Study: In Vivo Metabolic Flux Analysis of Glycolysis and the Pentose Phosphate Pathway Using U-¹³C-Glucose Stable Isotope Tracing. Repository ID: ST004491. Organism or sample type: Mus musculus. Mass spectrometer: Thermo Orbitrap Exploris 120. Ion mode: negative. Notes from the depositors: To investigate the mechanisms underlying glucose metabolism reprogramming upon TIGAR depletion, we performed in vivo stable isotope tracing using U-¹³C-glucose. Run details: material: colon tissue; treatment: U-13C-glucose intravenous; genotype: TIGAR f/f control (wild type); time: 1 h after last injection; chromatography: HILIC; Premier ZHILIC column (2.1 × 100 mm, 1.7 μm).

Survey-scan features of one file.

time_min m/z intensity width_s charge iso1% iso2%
2.71 85.004 5.2e5 5 - - -
2.72 168.836 4.6e5 12 - - -
2.72 170.833 7.4e5 9 1 6 50
2.73 124.991 8.3e5 2 - - -
2.73 119.947 2.2e5 1 - - -
2.74 202.029 4.4e5 22 - - -
2.74 165.837 2.6e5 7 - - -
2.74 163.840 2.4e5 5 - - -
2.75 112.052 3.9e5 2 - - -
2.75 429.136 3.0e5 3 1 17 -
2.75 130.087 2.3e5 28 - - -
2.75 116.929 1.3e6 17 - - -
2.75 103.040 8.2e5 3 1 5 -
2.75 202.026 1.0e6 14 1 18 2
2.75 146.966 8.9e5 5 - - -
2.75 158.939 4.0e5 4 - - -
2.75 91.031 3.6e5 3 - - -
2.75 402.117 2.0e5 3 1 18 32
2.75 184.010 1.9e5 1 - - -
2.76 73.030 7.2e5 3 1 3 -
2.76 203.023 1.1e6 6 - - -
2.78 158.939 4.1e5 1 - - -
2.78 119.947 3.2e5 9 - - -
2.79 112.052 3.9e5 3 - - -
2.79 379.004 3.6e5 9 1 29 30
2.79 345.035 1.8e5 9 1 17 9
2.79 85.004 5.9e5 3 - - -
2.79 184.010 2.1e5 2 1 16 18
2.80 146.966 9.5e5 2 - - -
2.80 91.031 2.5e5 4 - - -
2.80 128.035 2.1e5 3 - - -
2.80 343.037 6.3e5 11 - - -
2.80 359.015 2.6e5 12 - - -
2.81 203.023 1.1e6 8 - - -
2.81 88.040 1.8e5 12 - - -
2.81 146.966 9.6e5 2 - - -
2.81 141.017 8.0e5 11 - - -
2.81 283.029 3.0e5 19 - - -
2.81 176.981 2.1e5 7 - - -
2.81 116.973 1.7e5 13 - - -
2.83 112.052 3.8e5 4 - - -
2.84 85.004 5.1e5 2 - - -
2.84 117.056 2.6e5 2 - - -
2.85 92.034 7.9e5 3 - - -
2.85 170.833 4.7e5 2 - - -
2.85 90.028 3.9e5 4 - - -
2.85 134.047 2.1e5 4 - - -
2.85 340.086 2.0e5 4 1 15 -
2.85 199.038 1.8e5 2 - - -
2.85 139.985 1.6e6 3 1 2 11
2.85 158.939 4.9e5 5 - - -
2.86 258.083 8.7e5 4 1 6 17
2.86 198.075 2.0e5 4 1 10 -
2.87 300.040 3.6e5 3 1 10 -
2.87 136.892 3.0e5 1 - - -
2.87 91.031 1.7e5 3 - - -
2.88 154.947 2.1e5 12 - - -
2.90 92.034 6.0e5 3 - - -
2.92 112.052 3.8e5 2 - - -
2.92 103.040 2.6e5 3 1 6 -
2.92 256.059 2.1e5 3 1 24 34
2.93 328.045 3.7e5 2 1 13 -
2.94 168.989 1.7e5 2 - - -
2.94 162.056 9.5e5 2 1 9 -
2.94 119.947 3.3e5 10 - - -
2.94 160.040 2.1e5 2 - - -
2.95 85.004 4.9e5 5 - - -
2.95 134.047 2.1e5 8 - - -
2.96 141.017 9.5e5 8 - - -
2.97 143.991 2.1e5 12 - - -
2.97 170.833 3.9e5 3 - - -
2.98 174.017 2.3e5 3 - - -
2.98 217.003 1.2e6 15 - - -
2.98 129.019 1.1e6 3 1 6 -
2.98 99.009 1.9e5 8 - - -
2.98 116.929 1.2e6 2 - - -
2.98 114.056 2.4e5 1 - - -
2.98 296.008 2.3e5 3 1 9 -
2.99 158.939 3.5e5 5 - - -
2.99 350.109 8.3e5 5 1 19 -
2.99 87.009 2.6e5 5 1 7 -
3.00 141.017 9.8e5 2 - - -
3.00 92.034 5.4e5 5 - - -
3.00 114.056 1.4e6 1 - - -
3.00 179.056 1.8e5 3 - - -
3.02 116.929 9.5e5 2 - - -
3.03 256.068 4.5e5 3 1 10 17
3.03 196.059 2.2e5 4 1 14 -
3.03 115.059 2.3e5 3 - - -
3.03 128.035 2.3e5 20 - - -
3.04 141.017 1.1e6 2 - - -
3.04 92.034 4.9e5 3 - - -
3.04 116.072 3.4e5 4 - - -
3.07 116.929 1.1e6 2 - - -
3.09 85.004 4.2e5 9 - - -
3.09 158.939 3.2e5 5 - - -
3.09 238.025 2.0e5 4 - - -
3.09 74.025 1.7e5 4 - - -
3.09 262.070 3.0e5 4 1 14 -
3.09 265.044 2.6e5 3 1 11 -
